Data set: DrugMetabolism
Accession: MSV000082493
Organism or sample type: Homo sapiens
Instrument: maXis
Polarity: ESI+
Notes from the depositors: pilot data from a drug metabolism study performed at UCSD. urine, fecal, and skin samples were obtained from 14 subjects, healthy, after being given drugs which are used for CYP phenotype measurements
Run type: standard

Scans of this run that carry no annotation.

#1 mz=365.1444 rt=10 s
Mid-size peaks, 10 to 40%: 153.1225	189.1610	232.0752	265.1393	276.0422	293.0302	294.8830	301.1862	339.0028	362.4284
Big peaks, over 40%: 243.0995	269.2420	287.9860

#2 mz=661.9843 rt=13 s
Small peaks, up to 10%: 245.0418	434.8649	460.7836	461.8163	484.8073	542.8187	564.2970	568.8027	570.8269	580.7934	582.2723	594.8172	598.7676	603.3218	622.0175	661.9774
Mid-size peaks, 10 to 40%: 528.7880	536.7949	554.7737	596.8087	598.8030
Big peaks, over 40%: 659.9819

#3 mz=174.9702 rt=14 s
Small peaks, up to 10%: 82.0663	102.0807	114.0861	132.8824	152.9543	156.9458	157.9610	172.9688
Big peaks, over 40%: 174.9713

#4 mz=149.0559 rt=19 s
Small peaks, up to 10%: 106.9878	107.9522	116.9696	123.0134	127.0124	144.9481
Mid-size peaks, 10 to 40%: 105.0290
Big peaks, over 40%: 149.0565

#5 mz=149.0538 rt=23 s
Small peaks, up to 10%: 86.9953	98.9787	118.0226	120.0224	122.0070	132.1035	136.0176
Mid-size peaks, 10 to 40%: 105.0284
Big peaks, over 40%: 149.0569

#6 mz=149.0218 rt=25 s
Big peaks, over 40%: 105.0315	113.0599	117.9992	127.0094	131.9991

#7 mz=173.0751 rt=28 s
Small peaks, up to 10%: 82.0649	90.9441	105.9314	122.9662	125.9853	127.1330	128.9483	130.9399	131.9722	141.9566	147.9691	148.9754	151.0216	154.9992	155.1036	162.0079
Mid-size peaks, 10 to 40%: 146.9594	150.0112
Big peaks, over 40%: 173.0767

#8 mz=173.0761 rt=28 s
Small peaks, up to 10%: 84.9529	113.9563	123.9411	131.9271	132.8952	141.9521	146.9545	157.0836	162.0066	167.9510
Mid-size peaks, 10 to 40%: 128.9466	150.0111
Big peaks, over 40%: 173.0749

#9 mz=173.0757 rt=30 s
Small peaks, up to 10%: 85.0596	89.9319	91.9702	123.0184	123.9450	125.9607	132.0001	143.9919	149.9561	150.9399	153.9570	155.9834	159.9623	162.0065	167.9476	168.9666
Mid-size peaks, 10 to 40%: 128.9454	146.9581	150.0141	167.9720
Big peaks, over 40%: 173.0770

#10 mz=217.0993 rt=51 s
Mid-size peaks, 10 to 40%: 106.0339	147.1090	147.9804	170.9085	172.0574	192.9759	197.0045	206.9900	207.0514	215.0840
Big peaks, over 40%: 105.0296	195.0421	204.0544

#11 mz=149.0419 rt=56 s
Big peaks, over 40%: 84.9509	105.0271	106.0338	116.9680	143.9954

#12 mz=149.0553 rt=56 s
Small peaks, up to 10%: 105.9286
Mid-size peaks, 10 to 40%: 105.0267
Big peaks, over 40%: 149.0558

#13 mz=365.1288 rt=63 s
Big peaks, over 40%: 106.0360	149.0230	266.8998	269.1923	278.9674	303.8730	303.9636	306.1214	311.2005	355.3723	357.7985	360.8875

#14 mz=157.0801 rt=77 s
Small peaks, up to 10%: 124.9548	124.9930	128.0183	128.9434	132.9760	134.9746	142.9840	143.0120	146.9569
Mid-size peaks, 10 to 40%: 106.9863	133.9736
Big peaks, over 40%: 157.0809

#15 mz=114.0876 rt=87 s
Mid-size peaks, 10 to 40%: 90.9436
Big peaks, over 40%: 114.0866

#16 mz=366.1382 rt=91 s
Mid-size peaks, 10 to 40%: 142.9463	167.0307	216.9214	249.0468	252.9997	276.9210	292.9262	304.6894	330.1524	347.0974	347.3291
Big peaks, over 40%: 366.1367

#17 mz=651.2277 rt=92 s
Small peaks, up to 10%: 339.2832	340.8313	343.7347	356.8438	470.9032	499.3753	511.0783	526.8531	546.8582	561.8036
Mid-size peaks, 10 to 40%: 333.1517	337.1503	338.1029
Big peaks, over 40%: 337.1060

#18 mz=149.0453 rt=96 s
Big peaks, over 40%: 105.0353	115.9536	122.0113	131.0834

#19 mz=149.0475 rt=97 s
Big peaks, over 40%: 105.0372	122.0122	132.0045

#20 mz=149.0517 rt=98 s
Big peaks, over 40%: 88.0764	105.0281	122.0079

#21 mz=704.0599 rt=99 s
Small peaks, up to 10%: 314.8423	368.0107	392.0323	488.9044	498.2528	505.8640	511.3075	528.9856	543.7288	567.8043	574.8597	602.0159	621.9904	622.0178	623.8458	640.0166	641.0046	643.8844	644.1099	644.8051
Mid-size peaks, 10 to 40%: 645.0196
Big peaks, over 40%: 644.0109

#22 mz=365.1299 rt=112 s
Big peaks, over 40%: 161.0298	163.0761	223.0485	242.0908	258.9022	280.9495	283.7170	289.9752	307.0400	321.0308	324.8777	336.8757	339.8763	341.2589	344.9249

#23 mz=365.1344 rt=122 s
Small peaks, up to 10%: 100.1152	229.0664	282.1199	284.9345	286.0107	332.0915	357.2294
Mid-size peaks, 10 to 40%: 348.3364
Big peaks, over 40%: 365.1370

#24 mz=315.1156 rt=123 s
Small peaks, up to 10%: 83.0141	151.0601	225.8839	245.9538	268.9252	278.9630	291.1117	311.9116
Mid-size peaks, 10 to 40%: 105.0282	150.0575
Big peaks, over 40%: 149.0548

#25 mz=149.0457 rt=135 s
Mid-size peaks, 10 to 40%: 113.9535	118.0324	130.9614
Big peaks, over 40%: 105.0287

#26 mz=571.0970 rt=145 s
Small peaks, up to 10%: 226.0236	279.0958	294.0167	295.0112	303.0686	319.0863
Mid-size peaks, 10 to 40%: 293.0131	302.0753
Big peaks, over 40%: 301.0727

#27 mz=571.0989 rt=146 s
Small peaks, up to 10%: 253.9924	294.0172	304.0738	304.8838	312.9568	319.0870	319.8906	323.0528	342.0918	379.4641	395.0564	442.0255	455.4499	466.9192	499.1071	529.0107	531.5955	535.1254
Mid-size peaks, 10 to 40%: 293.0141	302.0775	303.0694
Big peaks, over 40%: 301.0731

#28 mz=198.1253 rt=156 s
Small peaks, up to 10%: 92.0491	106.0589	135.9452	153.0864	156.9603	158.0006	174.9720	176.9630	194.9889
Mid-size peaks, 10 to 40%: 91.0493	181.1015
Big peaks, over 40%: 198.1236

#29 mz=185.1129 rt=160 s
Small peaks, up to 10%: 79.0134	110.9551	118.9367	124.9470	136.9557	144.9710	153.0137	153.9666	159.9683	161.9827	163.0013	163.9416	167.0397	176.9824	181.0149	181.1239
Mid-size peaks, 10 to 40%: 145.1030	161.0081	163.1128
Big peaks, over 40%: 185.1115

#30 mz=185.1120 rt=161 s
Small peaks, up to 10%: 98.9764	125.9833	142.9734	163.9404	166.1123
Mid-size peaks, 10 to 40%: 127.0916	163.1117	181.1229	181.9462
Big peaks, over 40%: 185.1147
